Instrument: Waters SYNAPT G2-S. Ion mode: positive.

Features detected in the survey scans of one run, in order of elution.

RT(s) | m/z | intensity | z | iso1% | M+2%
358 | 467.188 | 1.2e3 | - | - | -
358 | 236.168 | 8.8e2 | - | - | -
362 | 427.156 | 2.4e3 | - | - | -
362 | 219.174 | 2.4e3 | - | - | -
362 | 203.180 | 2.0e3 | - | - | -
362 | 247.093 | 1.6e3 | - | - | -
362 | 572.300 | 1.2e3 | - | - | -
366 | 105.070 | 2.1e3 | - | - | -
366 | 385.146 | 1.8e3 | - | - | -
366 | 401.178 | 1.5e3 | - | - | -
366 | 133.086 | 1.5e3 | - | - | -
366 | 177.112 | 1.3e3 | - | - | -
366 | 261.129 | 6.0e2 | - | - | -
371 | 233.153 | 2.8e3 | - | - | -
371 | 282.111 | 2.6e3 | - | - | -
371 | 307.162 | 2.6e3 | - | - | -
371 | 311.144 | 2.4e3 | - | - | -
371 | 333.187 | 2.3e3 | - | - | -
371 | 435.161 | 1.9e3 | - | - | -
371 | 219.138 | 1.8e3 | - | - | -
371 | 201.128 | 1.1e3 | - | - | -
371 | 129.068 | 1.0e3 | - | - | -
375 | 187.148 | 2.4e3 | - | - | -
375 | 507.254 | 2.2e3 | - | - | -
375 | 107.086 | 1.9e3 | - | - | -
375 | 301.181 | 1.3e3 | - | - | -
375 | 273.220 | 1.1e3 | - | - | -
375 | 363.178 | 1.0e3 | - | - | -
375 | 143.086 | 9.0e2 | - | - | -
378 | 177.127 | 2.8e3 | - | - | -
378 | 433.145 | 2.5e3 | - | - | -
378 | 299.200 | 2.1e3 | - | - | -
378 | 167.106 | 2.1e3 | - | - | -
378 | 317.210 | 1.9e3 | - | - | -
378 | 118.065 | 1.7e3 | - | - | -
378 | 149.133 | 1.6e3 | - | - | -
378 | 307.151 | 1.1e3 | - | - | -
378 | 185.133 | 8.9e2 | - | - | -
383 | 161.096 | 1.7e3 | - | - | -
383 | 232.997 | 1.3e3 | - | - | -
383 | 339.178 | 1.3e3 | - | - | -
383 | 441.172 | 1.3e3 | - | - | -
383 | 395.240 | 1.1e3 | - | - | -
383 | 397.254 | 9.5e2 | - | - | -
383 | 203.143 | 9.4e2 | - | - | -
383 | 414.269 | 8.9e2 | - | - | -
383 | 555.272 | 7.0e2 | - | - | -
383 | 525.228 | 6.8e2 | - | - | -
387 | 123.117 | 2.8e3 | - | - | -
387 | 165.091 | 2.3e3 | - | - | -
387 | 115.054 | 2.2e3 | - | - | -
387 | 499.246 | 1.9e3 | - | - | -
387 | 427.193 | 1.8e3 | - | - | -
387 | 349.198 | 1.7e3 | - | - | -
387 | 285.185 | 1.4e3 | - | - | -
387 | 344.186 | 1.3e3 | - | - | -
387 | 487.249 | 1.3e3 | - | - | -
387 | 249.146 | 1.0e3 | - | - | -
387 | 209.116 | 8.8e2 | - | - | -
387 | 171.117 | 8.0e2 | - | - | -
387 | 333.166 | 5.8e2 | - | - | -
391 | 159.117 | 2.5e3 | - | - | -
391 | 411.235 | 2.1e3 | - | - | -
391 | 119.086 | 2.0e3 | - | - | -
391 | 481.203 | 2.0e3 | - | - | -
391 | 179.143 | 1.7e3 | - | - | -
391 | 319.152 | 1.6e3 | - | - | -
391 | 221.154 | 1.5e3 | - | - | -
391 | 261.147 | 1.5e3 | - | - | -
391 | 335.183 | 1.5e3 | - | - | -
391 | 135.081 | 1.3e3 | - | - | -
391 | 163.112 | 1.2e3 | - | - | -
391 | 337.162 | 1.2e3 | - | - | -
391 | 217.122 | 1.1e3 | - | - | -
391 | 425.176 | 1.1e3 | - | - | -
391 | 229.159 | 9.7e2 | - | - | -
391 | 189.127 | 8.6e2 | - | - | -
391 | 205.122 | 7.9e2 | - | - | -
391 | 347.182 | 7.4e2 | - | - | -
395 | 135.117 | 2.7e3 | - | - | -
395 | 293.174 | 2.4e3 | - | - | -
395 | 277.216 | 2.3e3 | - | - | -
395 | 263.162 | 2.0e3 | - | - | -
395 | 163.075 | 1.8e3 | - | - | -
395 | 109.101 | 1.5e3 | - | - | -
395 | 147.080 | 1.4e3 | - | - | -
395 | 391.207 | 1.3e3 | - | - | -
395 | 177.164 | 1.2e3 | - | - | -
395 | 509.235 | 1.0e3 | - | - | -
395 | 367.174 | 1.0e3 | - | - | -
395 | 551.243 | 8.7e2 | - | - | -
395 | 333.206 | 8.3e2 | - | - | -
400 | 279.157 | 2.7e3 | - | - | -
400 | 147.117 | 2.5e3 | - | - | -
400 | 233.117 | 2.5e3 | - | - | -
400 | 235.169 | 2.2e3 | - | - | -
400 | 245.152 | 2.2e3 | - | - | -
400 | 595.347 | 1.9e3 | - | - | -
400 | 429.208 | 1.5e3 | - | - | -
400 | 279.093 | 1.4e3 | - | - | -
400 | 433.183 | 1.1e3 | - | - | -
400 | 367.210 | 7.8e2 | - | - | -
403 | 151.076 | 2.5e3 | - | - | -
403 | 207.174 | 2.4e3 | - | - | -
403 | 289.180 | 1.8e3 | - | - | -
403 | 293.211 | 1.6e3 | - | - | -
403 | 355.173 | 1.4e3 | - | - | -
403 | 193.122 | 1.4e3 | - | - | -
403 | 307.189 | 1.4e3 | - | - | -
403 | 415.228 | 1.2e3 | - | - | -
403 | 407.203 | 1.2e3 | - | - | -
403 | 377.229 | 1.1e3 | - | - | -
403 | 275.200 | 1.0e3 | - | - | -
403 | 207.138 | 8.3e2 | - | - | -
403 | 183.117 | 5.3e2 | - | - | -
407 | 521.271 | 2.6e3 | - | - | -
407 | 175.112 | 2.1e3 | - | - | -
407 | 217.159 | 1.8e3 | - | - | -
407 | 443.188 | 1.8e3 | - | - | -
407 | 373.273 | 1.7e3 | - | - | -
407 | 321.167 | 1.4e3 | - | - | -
407 | 401.214 | 1.3e3 | - | - | -
407 | 451.227 | 9.7e2 | - | - | -
407 | 301.075 | 9.2e2 | - | - | -
407 | 166.085 | 7.9e2 | - | - | -
407 | 411.198 | 6.7e2 | - | - | -
407 | 148.112 | 6.7e2 | - | - | -
407 | 231.174 | 6.4e2 | - | - | -
407 | 375.214 | 5.4e2 | - | - | -
412 | 483.218 | 2.5e3 | - | - | -
412 | 319.188 | 2.2e3 | - | - | -
412 | 353.193 | 1.7e3 | - | - | -
412 | 393.224 | 1.6e3 | - | - | -
412 | 539.281 | 1.5e3 | - | - | -
412 | 354.133 | 1.5e3 | - | - | -
412 | 323.182 | 1.4e3 | - | - | -
412 | 425.214 | 1.3e3 | - | - | -
412 | 175.148 | 1.3e3 | - | - | -
412 | 305.172 | 1.2e3 | - | - | -
412 | 309.168 | 1.2e3 | - | - | -
412 | 261.185 | 8.1e2 | - | - | -
412 | 379.209 | 7.8e2 | - | - | -
412 | 547.359 | 6.3e2 | - | - | -
412 | 243.211 | 6.2e2 | - | - | -
412 | 325.199 | 6.2e2 | - | - | -
412 | 291.194 | 5.7e2 | - | - | -
415 | 318.209 | 2.8e3 | - | - | -
415 | 537.265 | 2.0e3 | - | - | -
415 | 247.169 | 1.7e3 | - | - | -
415 | 346.202 | 1.7e3 | - | - | -
415 | 465.209 | 1.5e3 | - | - | -
415 | 249.185 | 1.4e3 | - | - | -
415 | 525.268 | 1.0e3 | - | - | -
415 | 417.223 | 8.2e2 | - | - | -
415 | 319.226 | 7.6e2 | - | - | -
420 | 189.164 | 2.8e3 | - | - | -
420 | 455.223 | 2.5e3 | - | - | -
420 | 529.293 | 2.2e3 | - | - | -
420 | 227.070 | 1.6e3 | - | - | -
420 | 409.220 | 1.6e3 | - | - | -
420 | 309.204 | 1.5e3 | - | - | -
420 | 533.233 | 1.5e3 | - | - | -
420 | 251.201 | 1.4e3 | - | - | -
420 | 365.193 | 1.3e3 | - | - | -
420 | 509.270 | 1.2e3 | - | - | -
420 | 507.217 | 9.8e2 | - | - | -
420 | 337.200 | 6.9e2 | - | - | -
420 | 324.122 | 6.2e2 | - | - | -
424 | 449.253 | 2.5e3 | - | - | -
424 | 251.164 | 1.7e3 | - | - | -
424 | 523.248 | 1.7e3 | - | - | -
424 | 173.133 | 1.5e3 | - | - | -
424 | 215.180 | 1.2e3 | - | - | -
424 | 263.201 | 1.1e3 | - | - | -
424 | 541.296 | 7.9e2 | - | - | -
424 | 347.186 | 7.1e2 | - | - | -
429 | 463.191 | 2.5e3 | - | - | -
429 | 163.148 | 1.7e3 | - | - | -
429 | 443.223 | 1.5e3 | - | - | -
429 | 379.245 | 1.4e3 | - | - | -
429 | 331.188 | 1.1e3 | - | - | -
429 | 217.195 | 6.7e2 | - | - | -
429 | 493.239 | 6.7e2 | - | - | -
429 | 308.208 | 6.0e2 | - | - | -
432 | 467.222 | 2.9e3 | - | - | -
432 | 115.964 | 2.1e3 | - | - | -
432 | 414.264 | 6.4e2 | - | - | -
432 | 315.195 | 3.6e2 | - | - | -
432 | 193.160 | 2.9e2 | - | - | -
436 | 523.284 | 1.2e3 | - | - | -
436 | 481.277 | 4.5e2 | - | - | -
436 | 469.277 | 4.2e2 | - | - | -
436 | 220.112 | 3.9e2 | - | - | -
436 | 301.141 | 2.9e2 | - | - | -
436 | 241.195 | 2.6e2 | - | - | -
440 | 635.373 | 1.3e3 | 1 | 28 | -
440 | 455.262 | 1.3e3 | - | - | -
440 | 469.240 | 1.2e3 | - | - | -
440 | 117.960 | 9.0e2 | - | - | -
440 | 497.236 | 5.9e2 | - | - | -
